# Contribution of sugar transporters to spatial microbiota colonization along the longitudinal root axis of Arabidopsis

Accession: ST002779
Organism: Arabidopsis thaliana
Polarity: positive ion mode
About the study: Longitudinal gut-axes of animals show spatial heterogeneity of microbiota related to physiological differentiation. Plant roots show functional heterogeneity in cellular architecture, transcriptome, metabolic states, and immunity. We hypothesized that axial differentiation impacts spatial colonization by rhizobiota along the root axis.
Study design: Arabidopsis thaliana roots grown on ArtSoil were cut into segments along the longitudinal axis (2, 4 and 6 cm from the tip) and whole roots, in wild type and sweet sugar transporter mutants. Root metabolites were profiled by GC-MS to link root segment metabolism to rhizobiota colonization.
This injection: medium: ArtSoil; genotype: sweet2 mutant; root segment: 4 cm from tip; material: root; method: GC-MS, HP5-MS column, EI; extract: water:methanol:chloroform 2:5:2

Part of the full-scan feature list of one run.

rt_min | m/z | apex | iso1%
9.60 | 159.1 | 2.4e3 | -
9.60 | 128.0 | 2.3e3 | -
9.60 | 142.0 | 2.2e3 | -
9.60 | 117.0 | 1.9e4 | -
9.60 | 114.1 | 1.7e4 | -
9.60 | 132.0 | 1.6e4 | -
9.60 | 131.0 | 1.5e4 | -
9.60 | 101.0 | 1.5e4 | -
9.60 | 130.0 | 1.3e4 | -
9.60 | 190.1 | 1.3e4 | -
9.60 | 103.0 | 1.2e4 | 13
9.60 | 221.1 | 1.2e4 | 19
9.60 | 72.1 | 9.4e3 | -
9.60 | 174.1 | 9.1e3 | -
9.60 | 163.0 | 7.0e3 | 19
9.60 | 191.0 | 6.5e3 | -
9.60 | 172.1 | 6.3e3 | -
9.60 | 102.0 | 6.3e3 | -
9.60 | 144.0 | 4.6e3 | -
9.60 | 158.0 | 3.9e3 | -
9.60 | 89.0 | 3.9e3 | -
9.60 | 88.0 | 3.1e3 | -
9.60 | 202.1 | 2.9e3 | -
9.60 | 87.0 | 2.8e3 | -
9.60 | 61.0 | 2.7e3 | -
9.60 | 84.0 | 2.3e3 | -
9.60 | 85.0 | 2.3e3 | -
9.60 | 262.0 | 2.1e3 | -
9.60 | 145.0 | 2.1e3 | -
9.60 | 160.0 | 2.1e3 | -
9.60 | 143.0 | 2.0e3 | -
9.60 | 113.0 | 2.0e3 | -
9.61 | 118.0 | 3.9e3 | -
9.61 | 173.1 | 3.6e3 | -
9.61 | 175.0 | 2.9e3 | -
9.61 | 129.0 | 2.3e3 | -
9.61 | 231.0 | 2.1e3 | -
9.61 | 185.0 | 2.1e3 | -
9.64 | 281.0 | 6.5e3 | 31
9.64 | 230.1 | 3.8e3 | 27
9.65 | 221.1 | 1.2e4 | 25
9.65 | 267.0 | 4.8e3 | 24
9.65 | 355.1 | 4.3e3 | 38
9.65 | 443.2 | 3.7e3 | 38
9.65 | 255.0 | 2.0e3 | 29
9.72 | 243.0 | 2.1e3 | 22
9.72 | 202.0 | 3.5e3 | -
9.72 | 100.0 | 2.3e3 | -
9.76 | 247.0 | 2.2e3 | 25
9.79 | 95.0 | 2.8e3 | -
9.79 | 93.0 | 2.5e3 | -
9.79 | 136.1 | 2.3e3 | -
9.79 | 121.0 | 2.1e3 | 14
9.81 | 240.0 | 5.2e3 | 27
9.81 | 221.1 | 1.1e4 | 26
9.81 | 355.1 | 4.1e3 | 37
9.81 | 267.0 | 4.0e3 | -
9.81 | 281.0 | 5.5e3 | 30
9.81 | 443.2 | 2.8e3 | 38
9.82 | 116.1 | 2.7e3 | -
9.82 | 117.1 | 1.8e4 | 15
9.82 | 306.1 | 7.8e3 | 34
9.82 | 143.0 | 4.5e3 | -
9.82 | 234.0 | 4.1e3 | -
9.82 | 233.1 | 3.9e3 | -
9.83 | 145.1 | 1.0e4 | -
9.83 | 111.1 | 4.9e3 | -
9.88 | 171.0 | 2.7e3 | -
9.90 | 102.0 | 1.1e4 | -
9.90 | 114.1 | 1.1e4 | -
9.90 | 103.1 | 7.4e3 | -
9.90 | 115.0 | 6.8e3 | -
9.90 | 86.0 | 6.2e3 | -
9.90 | 217.1 | 4.6e3 | -
9.90 | 163.1 | 2.8e3 | -
9.90 | 135.0 | 2.5e3 | -
9.90 | 61.0 | 2.4e3 | -
9.90 | 232.0 | 2.1e3 | -
9.90 | 132.0 | 1.5e4 | -
9.90 | 204.1 | 1.2e4 | -
9.90 | 191.1 | 8.6e3 | 20
9.90 | 230.1 | 8.6e3 | -
9.90 | 72.1 | 8.4e3 | -
9.90 | 87.0 | 6.1e3 | -
9.90 | 186.1 | 5.8e3 | -
9.90 | 159.0 | 5.7e3 | -
9.90 | 146.1 | 5.3e3 | -
9.90 | 172.0 | 5.3e3 | -
9.90 | 174.0 | 4.8e3 | -
9.90 | 84.0 | 4.6e3 | -
9.90 | 160.0 | 4.3e3 | -
9.90 | 231.0 | 4.2e3 | -
9.90 | 158.0 | 4.2e3 | -
9.90 | 205.0 | 4.1e3 | -
9.90 | 216.1 | 4.1e3 | -
9.90 | 188.0 | 3.7e3 | -
9.90 | 276.1 | 3.2e3 | -
9.90 | 176.0 | 2.9e3 | -
9.90 | 144.0 | 2.9e3 | -
9.90 | 248.1 | 2.6e3 | -
9.90 | 190.0 | 2.6e3 | -
9.90 | 156.0 | 2.1e3 | -
9.90 | 70.0 | 2.8e3 | -
9.90 | 98.0 | 2.4e3 | -
9.90 | 112.1 | 2.4e3 | -
9.90 | 113.0 | 2.2e3 | -
9.91 | 85.1 | 7.3e3 | -
9.91 | 71.1 | 7.3e3 | -
9.91 | 99.1 | 2.8e3 | -
9.91 | 173.0 | 2.5e3 | -
9.91 | 97.1 | 3.2e3 | -
9.91 | 228.1 | 5.8e3 | 28
9.91 | 89.0 | 3.7e3 | -
9.91 | 157.0 | 3.6e3 | -
9.91 | 83.0 | 3.5e3 | -
9.94 | 142.0 | 3.8e3 | -
9.95 | 174.0 | 3.4e3 | -
9.95 | 242.0 | 2.9e3 | -
9.98 | 153.0 | 2.3e3 | -
9.98 | 337.1 | 3.8e3 | 25
9.98 | 156.0 | 2.9e3 | -
9.98 | 181.0 | 2.7e3 | -
9.99 | 283.1 | 7.5e3 | 24
9.99 | 205.0 | 2.9e3 | -
9.99 | 267.0 | 1.3e4 | 26
9.99 | 261.1 | 8.7e3 | 23
9.99 | 443.2 | 6.5e3 | -
9.99 | 158.0 | 6.1e3 | -
9.99 | 133.0 | 4.0e3 | -
9.99 | 444.1 | 3.2e3 | -
9.99 | 97.0 | 3.1e3 | -
9.99 | 129.0 | 2.9e3 | -
9.99 | 204.0 | 2.6e3 | -
9.99 | 116.0 | 2.5e3 | -
9.99 | 233.0 | 2.5e3 | 27
9.99 | 186.0 | 2.3e3 | -
9.99 | 445.1 | 2.1e3 | 33
10.00 | 355.0 | 1.2e4 | 37
10.00 | 149.0 | 8.2e3 | -
10.00 | 191.0 | 5.1e3 | -
10.00 | 254.0 | 3.3e3 | -
10.00 | 239.1 | 4.9e3 | -
10.01 | 146.1 | 3.3e3 | -
10.03 | 72.1 | 9.3e3 | -
10.03 | 114.1 | 6.5e3 | -
10.03 | 143.1 | 5.5e3 | 20
10.03 | 128.1 | 5.0e3 | -
10.03 | 111.1 | 4.7e3 | -
10.03 | 219.1 | 2.0e3 | -
10.04 | 145.1 | 1.2e4 | -
10.04 | 103.0 | 3.7e3 | -
10.04 | 95.0 | 2.1e3 | -
10.04 | 117.0 | 3.6e3 | -
10.04 | 303.1 | 2.6e3 | 27
10.05 | 213.0 | 3.0e3 | 23
10.06 | 139.0 | 2.7e3 | -
10.06 | 181.1 | 2.2e3 | -
10.06 | 283.0 | 2.1e3 | 30
10.07 | 220.1 | 1.1e4 | 26
10.07 | 154.1 | 4.1e3 | -
10.07 | 102.0 | 2.2e3 | -
10.08 | 159.0 | 3.5e3 | -
10.08 | 129.1 | 5.8e3 | -
10.08 | 141.0 | 3.6e3 | -
10.14 | 143.0 | 2.6e3 | -
10.15 | 103.0 | 5.4e3 | -
10.15 | 219.1 | 3.7e3 | -
10.15 | 229.1 | 2.7e3 | 26
10.17 | 114.1 | 4.3e3 | -
10.21 | 373.1 | 8.1e3 | 41
10.22 | 130.0 | 1.1e4 | -
10.22 | 117.0 | 6.9e3 | -
10.22 | 129.1 | 2.3e3 | -
10.22 | 116.0 | 6.2e3 | -
10.22 | 245.0 | 3.0e3 | -
10.24 | 102.0 | 3.2e3 | -
10.24 | 218.1 | 2.3e3 | 24
10.27 | 228.0 | 3.0e3 | 19
10.29 | 248.1 | 1.4e4 | -
10.29 | 174.1 | 1.4e4 | -
10.29 | 290.1 | 4.7e3 | 26
10.29 | 249.1 | 4.3e3 | -
10.29 | 175.0 | 3.3e3 | -
10.29 | 100.0 | 2.6e3 | -
10.29 | 86.0 | 2.6e3 | -
10.29 | 250.0 | 2.1e3 | 18
10.30 | 144.0 | 2.1e3 | -
10.33 | 257.0 | 2.2e3 | 29
10.33 | 129.0 | 2.2e3 | -
10.37 | 142.0 | 2.6e3 | -
10.39 | 129.1 | 3.0e3 | -
10.39 | 70.0 | 3.1e3 | -
10.40 | 201.0 | 3.0e3 | -
10.40 | 227.0 | 2.2e3 | -
10.43 | 257.1 | 3.0e3 | -
10.44 | 142.0 | 3.9e3 | -
10.46 | 243.1 | 1.9e4 | 22
10.46 | 174.1 | 2.3e3 | -
10.49 | 156.0 | 2.2e3 | -
10.51 | 129.0 | 3.4e3 | -
